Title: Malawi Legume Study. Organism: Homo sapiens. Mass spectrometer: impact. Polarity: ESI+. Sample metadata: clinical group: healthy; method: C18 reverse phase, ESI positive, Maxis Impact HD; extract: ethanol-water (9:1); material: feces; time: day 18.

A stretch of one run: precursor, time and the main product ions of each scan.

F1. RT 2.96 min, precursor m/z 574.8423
# > 20 %
324.0227	573.0826
# 5–20 %
102.9704	151.0437	171.0195	177.0575	184.0001	185.0450	211.1401	227.0536	227.1807	271.0356	273.0417	277.0814	303.0457	325.0287	337.1158	343.0397	355.1877	388.0636	402.0576	411.2640	419.7665	424.1997	439.0707	461.1129	477.0340	487.0867	488.1058	500.4996	518.2566	529.0952	530.1138	567.2966	573.2386	574.8432

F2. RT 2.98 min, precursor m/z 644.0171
# > 20 %
641.0048	644.0099
# 5–20 %
602.0254	637.9826
# ≤ 5 %
149.0221	164.9583	183.9508	228.9607	262.1672	269.9384	288.9275	288.9764	337.1152	355.9766	382.0759	467.1133	483.5561	497.7847	508.1510	518.0042	525.0510	539.2535	585.0677	586.0141	592.0477	592.9005	599.0129	599.0633	599.3561	602.0673	621.9699	624.2864	629.0815	629.8878	635.9946	641.7759

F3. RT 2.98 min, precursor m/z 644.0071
# > 20 %
644.0095
# 5–20 %
641.0074	641.5065
# ≤ 5 %
120.0821	178.0598	265.1972	288.9355	311.1753	317.9951	323.2491	355.9629	360.8517	362.0449	409.2462	412.9499	416.9526	460.0172	460.9532	471.0442	496.4377	521.6644	529.0444	538.0125	539.4209	550.5995	553.9664	562.3919	565.9711	569.8636	578.2567	601.9741	602.0208	603.0549	622.0460	629.8790	641.2136

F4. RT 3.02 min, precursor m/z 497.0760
# > 20 %
256.1010	284.0867	335.0202	336.0259
# 5–20 %
81.0349	97.0254	99.9857	115.0403	120.0823	129.1135	136.0749	171.1497	188.0674	228.1035	264.9294	283.1647	301.1182	302.0453	302.1093	305.0081	319.1214	324.0175	324.1137	392.2255	397.9986	398.4684	412.0903	442.1079	443.1142	459.1494	460.1222	477.1447	478.1105	494.9803	495.1261	497.0755

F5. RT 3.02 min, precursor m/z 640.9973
# > 20 %
214.1208	350.0355	437.1902	602.0251	603.0358	640.9963
# 5–20 %
145.0263	183.1094	183.1500	215.1335	216.1515	226.9314	229.1594	233.1299	251.0960	285.9515	292.1431	331.1523	359.4096	431.4905	438.9973	454.3105	488.2217	518.0316	520.5208	539.9976	550.4802	553.5974	581.0272	592.3992	603.7861	604.1755	609.0821	622.8748	638.1140	638.7200

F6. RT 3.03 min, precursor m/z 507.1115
# > 20 %
303.0487
# 5–20 %
121.0646	123.0394	181.0349	197.0931	207.0002	207.0812	216.1071	218.9798	221.0738	226.9023	229.0460	231.1463	232.9311	241.0999	241.1384	243.1099	251.9474	258.0475	260.1147	283.1060	289.1587	299.0524	301.0658	302.9861	304.0547	333.1297	369.0157	376.2515	387.0787	407.0417	411.1514	429.1430	435.6785	464.3087	480.1058

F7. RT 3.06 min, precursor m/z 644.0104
# > 20 %
641.0067	644.0103
# 5–20 %
602.0171
# ≤ 5 %
122.0983	185.9523	197.0913	221.1092	243.9426	260.1331	275.1493	282.9863	288.9390	290.0650	309.9633	314.9490	331.2090	346.0785	352.9674	358.9973	393.9741	415.0942	481.9403	483.7310	496.3991	526.1196	542.5649	562.9130	582.0264	590.5663	608.1321	615.7686	624.7888	637.9753	639.9697	641.3694	641.4978

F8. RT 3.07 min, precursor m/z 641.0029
# > 20 %
116.0716	248.9908	251.1184	272.1000	303.0460	329.9603	334.8083	340.9618	368.0356	470.1411	479.1590	518.0078	532.9377	533.7148	602.0166	603.0245	623.0433	628.6720	637.3472	641.0005
# 5–20 %
285.9442	297.7667	358.0815	393.9715	407.1632	409.9628	457.0921	459.0236	469.9301	472.2008	485.2395	507.0960	552.8423	559.1091	602.0870	617.9748

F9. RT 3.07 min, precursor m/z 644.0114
# > 20 %
641.0031	644.0076
# 5–20 %
602.0264
# ≤ 5 %
131.0848	138.0883	207.0718	213.1211	244.8967	310.9099	390.9883	402.8330	420.1064	434.0355	439.0424	439.0708	455.0238	455.9951	511.0224	513.1952	518.0175	522.7730	522.8654	541.9777	551.8611	562.0092	563.1115	599.5902	601.6130	601.9486	603.0266	619.3542	622.0164	634.6967	640.6025	641.4611	641.5225

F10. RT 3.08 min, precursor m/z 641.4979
# > 20 %
87.0556	102.9744	160.0385	241.8415	267.2050	314.9731	328.9542	337.1205	348.0995	362.2122	375.0662	395.0345	424.9256	438.9131	455.9778	464.0839	474.0110	477.9820	488.1740	499.9940	505.1963	522.0819	531.5836	535.6797	540.0034	552.6810	582.0024	586.4860	602.0177	614.2448	619.9431	637.9651	638.3703	638.5524	639.2626	641.5064

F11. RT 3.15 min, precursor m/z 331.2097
# > 20 %
331.2090
# 5–20 %
149.0602	329.1945
# ≤ 5 %
109.1039	121.0764	153.1259	168.0387	174.1681	177.0656	188.0665	201.0078	207.0104	208.9725	219.1619	222.9901	245.0494	247.0378	253.9094	261.0710	263.0832	266.9481	267.8212	272.1061	273.0650	274.0397	279.2016	287.0502	288.0579	291.0856	302.0488	308.9422	310.0747	318.0626	321.1039	328.0536	329.1508

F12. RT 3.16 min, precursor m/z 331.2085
# > 20 %
331.2085
# 5–20 %
149.0597	329.1947
# ≤ 5 %
86.0332	98.9813	122.0896	145.1018	149.0382	154.0190	162.0601	175.0244	183.0698	183.0990	207.1305	210.0790	216.9688	230.0451	240.0452	252.8717	279.0430	286.0364	288.0507	289.1230	290.0351	292.1342	292.2022	293.1787	295.0684	296.2635	303.0240	304.1271	308.6950	309.9480	312.9867	317.0662	324.6661

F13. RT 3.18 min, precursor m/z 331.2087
# > 20 %
331.2107
# 5–20 %
149.0597	329.1919
# ≤ 5 %
88.0376	98.0307	136.1155	142.9406	143.9606	173.0036	199.0633	199.1175	202.0164	207.9447	227.0627	236.9547	239.2375	240.2335	247.0677	249.0077	249.0836	250.0557	251.1828	261.9488	264.9044	270.8729	296.0329	299.1046	329.2256

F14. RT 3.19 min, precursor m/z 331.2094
# > 20 %
331.2109
# 5–20 %
149.0573	150.0610	213.0925	256.1194	315.1109	329.1874
# ≤ 5 %
89.0565	105.0325	120.0815	132.9879	139.0556	152.0617	158.0668	162.0566	191.1057	212.1003	223.0464	227.0633	230.8863	245.0217	253.0951	281.0730	281.1106	285.0363	288.9389	290.1505	301.0307	313.0818	325.1285

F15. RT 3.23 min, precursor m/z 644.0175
# > 20 %
641.0057	644.0107
# 5–20 %
602.0165	641.5151
# ≤ 5 %
83.0515	85.0237	135.1180	163.1127	224.1102	248.9347	272.1376	302.0633	309.9589	339.1339	339.9370	366.1241	404.2515	407.0257	440.9196	464.0115	485.9342	497.9517	538.6473	552.2264	557.4006	558.1342	571.3033	597.2257	601.3121	622.0267	624.0303	639.7100	640.6362	641.3476	641.9827	642.2911

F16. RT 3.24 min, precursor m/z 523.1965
# > 20 %
241.1009	255.1135	283.1054	301.1174
# 5–20 %
127.0402	129.1088	136.9297	137.0533	163.0560	171.1173	177.0441	184.1147	201.0239	206.8640	225.0770	238.1146	239.0851	283.1599	284.1146	302.1204	329.1522	351.0245	358.0516	367.2556	372.1393	387.1207	418.9198	420.9916	459.1367	469.2349	476.9692	477.1505	487.2660	498.4384	498.4911	515.0546

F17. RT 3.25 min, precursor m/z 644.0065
# > 20 %
602.0225	644.0132
# 5–20 %
279.1170	434.0656	523.0040	640.9976	641.5083
# ≤ 5 %
126.0555	159.0644	167.1193	182.0813	209.1183	230.0576	274.9695	276.0126	295.1970	297.9867	302.9068	321.0182	364.1291	453.1395	471.3064	476.1690	477.9877	481.9727	491.9051	499.4312	518.0034	529.0577	537.0132	539.0494	540.0079	545.2747	553.8707	622.0312	641.6340

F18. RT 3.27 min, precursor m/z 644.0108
# > 20 %
644.0089
# 5–20 %
640.9999
# ≤ 5 %
143.0543	144.9062	183.9510	229.9320	265.9183	278.1876	286.0311	290.9549	301.1144	332.9382	333.0626	365.0158	390.1686	395.0303	432.9550	447.0582	502.2921	519.5637	523.9983	525.9422	527.1020	532.0220	536.9190	541.8944	552.6778	561.0399	562.3959	589.3973	597.3691	602.0208	636.3358	638.9936	641.5012	642.3249

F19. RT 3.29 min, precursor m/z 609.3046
# > 20 %
213.1227	214.1326
# 5–20 %
86.9811	124.0706	130.0665	145.0301	162.0560	194.0870	197.1037	201.0792	213.0921	229.0315	232.9496	247.1180	253.9554	254.1022	305.2126	343.8972	344.1526	360.0180	375.0593	381.1485	399.2007	403.1120	416.8243	463.0016	466.1018	478.9950	510.4879	514.2139	518.4355	523.2158	585.0181	600.1833	606.7873	607.3393

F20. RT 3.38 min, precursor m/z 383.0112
# > 20 %
147.0436	235.1478	303.0524
# 5–20 %
147.1146	148.0427	157.0998	163.0341	168.2180	173.0109	173.9458	177.0511	210.8930	218.1119	232.9605	237.0357	244.0478	257.0512	265.1261	284.9820	304.0634	308.9973	311.2369	312.1560	327.9595	331.2047	331.2226	332.2100	332.9460	333.9770	334.1479	334.8817	350.9865	361.0182	381.1292
# ≤ 5 %
271.9365	340.2168

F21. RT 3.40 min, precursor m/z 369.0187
# > 20 %
247.9313	287.0575	288.0594	348.9994	358.0115	360.0092	367.0127
# 5–20 %
102.9751	147.9558	160.9102	179.1006	200.0352	202.9767	209.1544	212.9109	245.9418	255.1124	272.8635	286.0647	286.9954	291.9767	297.8668	307.9644	310.0688	320.0213	323.1943	338.7081	338.7596	339.0011	347.0025	351.3676	359.0135	367.2376

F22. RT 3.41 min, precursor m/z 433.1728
# > 20 %
433.1754
# 5–20 %
110.0715	116.0725	137.0983	142.9961	149.0207	165.0103	191.0208	192.9983	193.0949	195.0937	203.0540	207.0872	222.0630	237.1033	239.0807	243.9427	245.9480	254.1307	255.1128	260.0545	266.9538	289.9438	295.0554	303.0497	306.9337	335.0614	339.1173	347.3395	347.9463	378.1244	387.0813	388.8425	403.0196	408.4546	417.1189

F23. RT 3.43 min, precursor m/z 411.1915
# > 20 %
145.0286	147.0437	177.0543	235.1450	265.1534	411.1853
# 5–20 %
119.0507	134.0330	148.0460	149.0587	158.0687	178.0563	180.9925	182.0655	236.1420	277.0955	282.0026	291.1316	294.9599	312.1627	314.0016	323.1848	331.0188	388.8720	400.6609	409.1291	409.2097
# ≤ 5 %
136.0688	174.0940	177.9961	191.0111	235.1170	245.9401	246.9200	293.1654	347.9014

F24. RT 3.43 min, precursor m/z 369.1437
# > 20 %
120.0815	121.1027	230.1027	244.9182	246.0896	247.9339	279.1077	283.9639	287.0527	288.0539	289.8004	294.9240	309.9546	313.9229	323.1011	323.1396	324.0972	330.0087	337.9996	339.0100	348.7365	367.0035
# 5–20 %
296.0868	297.0968

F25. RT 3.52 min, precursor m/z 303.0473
# > 20 %
102.9711	112.9908	121.0320	133.0325	151.0764	153.0150	155.0454	158.9147	167.1093	184.0616	203.8700	207.0241	214.9127	218.8933	229.0136	238.2575	242.0999	246.1429	247.0583	255.1104	257.0524	257.1044	275.0482	283.0783	283.1024	283.9856	284.9959	288.7894

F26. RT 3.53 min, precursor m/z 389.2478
# > 20 %
389.2482
# 5–20 %
135.0179	140.0639	175.1135	239.1133	282.0375	308.1043	350.0135	360.0131	368.0095
# ≤ 5 %
119.9329	133.9677	143.0617	160.9222	164.0082	185.0944	198.1031	209.0869	214.9966	245.1324	273.9500	285.9782	287.9483	295.1989	301.1193	313.9406	320.9425	329.0015	330.2007	333.9501	342.9174	351.2430	369.0236	386.8245	386.9874	387.1696

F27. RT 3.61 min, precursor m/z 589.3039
# > 20 %
343.1661	586.0493	589.3061
# 5–20 %
143.0310	159.0288	160.9993	164.0325	207.1075	212.1267	228.9039	298.0586	298.1224	310.6788	311.1484	344.1688	347.9633	352.9684	360.1189	384.9137	387.2187	393.9654	394.0880	398.0416	399.3464	403.1188	465.2193	466.2154	476.0277	477.0844	513.2469	520.2095	521.0615	558.0079	568.2893	569.3008	575.5003

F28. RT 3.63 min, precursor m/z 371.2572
# > 20 %
120.9818	159.1171	192.9046	194.9480	211.1430	212.9155	229.9229	247.1245	247.9331	248.9193	280.0135	287.0568	288.9867	307.9704	308.0078	331.9407	338.7520	348.0114	348.4190	353.2507	359.9928	371.2536

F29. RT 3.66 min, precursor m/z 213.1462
# > 20 %
213.1476
# 5–20 %
107.0015	125.9854	129.9937	143.9957	151.1117	161.9959	177.0995	184.0220	184.1676	196.9772	200.0943
# ≤ 5 %
85.0243

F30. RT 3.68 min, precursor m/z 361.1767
# > 20 %
227.1192	255.1136	297.1224	315.1314	343.1637	361.1780
# 5–20 %
185.1070	210.0921	224.1033	225.0765	226.0999	227.0855	228.1237	238.0869	239.0765	240.0878	241.0977	242.1102	243.1120	256.1150	285.1264	298.1239	316.1362	339.0182	344.1217	344.1715
# ≤ 5 %
182.0880	184.0951	198.0901	199.1237	200.1225	212.0956	236.9554	238.1175	254.0035	254.1071

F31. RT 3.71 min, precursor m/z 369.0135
# > 20 %
98.9851	136.0622	174.9920	183.0807	185.9538	208.9771	213.9281	229.9298	230.0780	237.0115	247.9320	253.1251	285.9472	287.0543	288.0592	289.0651	331.0660	338.0832	342.1621	344.4081	348.7333	357.2382	358.9564	367.0150

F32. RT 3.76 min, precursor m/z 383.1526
# > 20 %
302.0372	303.0505	324.1092	351.0239
# 5–20 %
77.0035	122.0330	139.0143	153.0173	159.1022	164.0015	177.0236	177.0572	199.0194	203.9738	204.0783	217.0468	220.9380	225.1006	229.0092	245.9377	248.9170	250.0540	260.1213	276.0678	302.9894	304.0593	305.0633	314.9632	329.0018	349.1378	355.1281	359.0182	359.9835	381.1266

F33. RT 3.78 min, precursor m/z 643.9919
# > 20 %
86.0982	168.0736	226.9573	251.1468	256.1047	316.9437	437.9442	455.9703	587.7132	602.0315	634.5559	641.0131
# 5–20 %
165.9406	170.0371	180.0993	205.0639	229.9240	284.8122	324.0716	333.9470	384.1614	403.1121	414.9615	422.9453	425.9863	433.2239	443.5090	518.4688	518.9572	529.7192	539.9960	547.1552	589.3284	599.0897	615.6502	641.4329

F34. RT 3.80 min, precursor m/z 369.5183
# > 20 %
110.1053	180.8389	183.9628	185.0667	218.0325	255.1239	268.9498	269.9326	280.9545	286.9830	287.0524	287.9578	309.1749	314.9020	318.0022	323.9612	336.0280	336.9590	339.2222	341.6925	348.7460	348.9459	349.0076	351.9538	355.9521	358.0005	361.0240

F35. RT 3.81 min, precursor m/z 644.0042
# > 20 %
644.0110
# 5–20 %
255.2221	301.9315	597.0112	601.2247	602.0224	641.0090	641.0677	641.5031
# ≤ 5 %
164.9580	172.1240	200.9606	253.9785	256.9652	258.2180	259.0097	259.0816	283.2462	287.0803	335.2108	406.7229	407.0364	414.1406	417.3277	441.5280	465.0698	466.1053	484.5130	488.6973	530.1971	551.2405	552.9005	563.1279	584.8434	588.0688	613.2901

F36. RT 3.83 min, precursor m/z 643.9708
# > 20 %
125.0990	133.0867	157.0887	173.9383	193.0361	213.1664	242.1039	253.1339	255.1026	307.9894	327.1710	358.9919	381.0563	385.9658	393.9770	456.0533	469.1690	499.1474	521.9977	538.9745	539.9517	551.9853	561.9626	564.4883	590.2369	591.3098	597.6157	602.0184	623.0104	627.4117	629.2603	637.9537	640.9948	641.0317	641.2181	641.5155

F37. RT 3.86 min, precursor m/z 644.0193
# > 20 %
644.0136
# 5–20 %
393.9702	433.3362	532.1132	602.0273	641.0089
# ≤ 5 %
107.0413	159.1157	204.0870	237.1598	289.9941	301.1210	328.1752	347.2741	374.1813	384.9271	414.9694	415.3245	416.3331	430.3001	453.1321	454.1408	465.1642	469.3542	472.9776	480.3153	485.4766	486.4296	499.0699	526.1487	542.6009	601.0596	616.3171	617.9604	625.2504	641.2386

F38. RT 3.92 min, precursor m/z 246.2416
# > 20 %
246.2450
# 5–20 %
95.0597	102.0920	106.0858	112.9903	149.0091	156.9929	157.0984	162.0091	173.0656	192.0145	206.1048	216.0186
# ≤ 5 %
198.9922	216.9567	225.0230

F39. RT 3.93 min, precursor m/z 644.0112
# > 20 %
644.0117
# 5–20 %
602.0241	641.0015
# ≤ 5 %
115.0395	160.9951	199.7901	211.1142	287.1461	290.9285	291.1292	302.0221	307.0737	337.1334	338.9899	339.2236	358.9591	393.9489	409.1851	446.9503	448.3208	451.4680	454.9218	463.7915	463.9357	505.1390	509.1917	520.5796	601.2386	603.0235	622.0412	629.0115	639.9667	640.7034	641.4995	642.0089	642.3467

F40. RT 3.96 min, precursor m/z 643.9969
# > 20 %
194.8848	213.1598	234.1361	270.1104	329.9554	351.0005	379.2974	416.9553	436.4398	489.2874	494.7155	602.0236	610.3696	622.0284	641.0029	641.5045
# 5–20 %
99.9920	147.0035	158.9984	331.9685	334.3402	394.2461	416.3177	435.9829	466.0363	471.0981	499.9749	506.3889	507.1741	519.9766	540.0001	555.0523	562.2141	569.5844	573.3406	602.0986
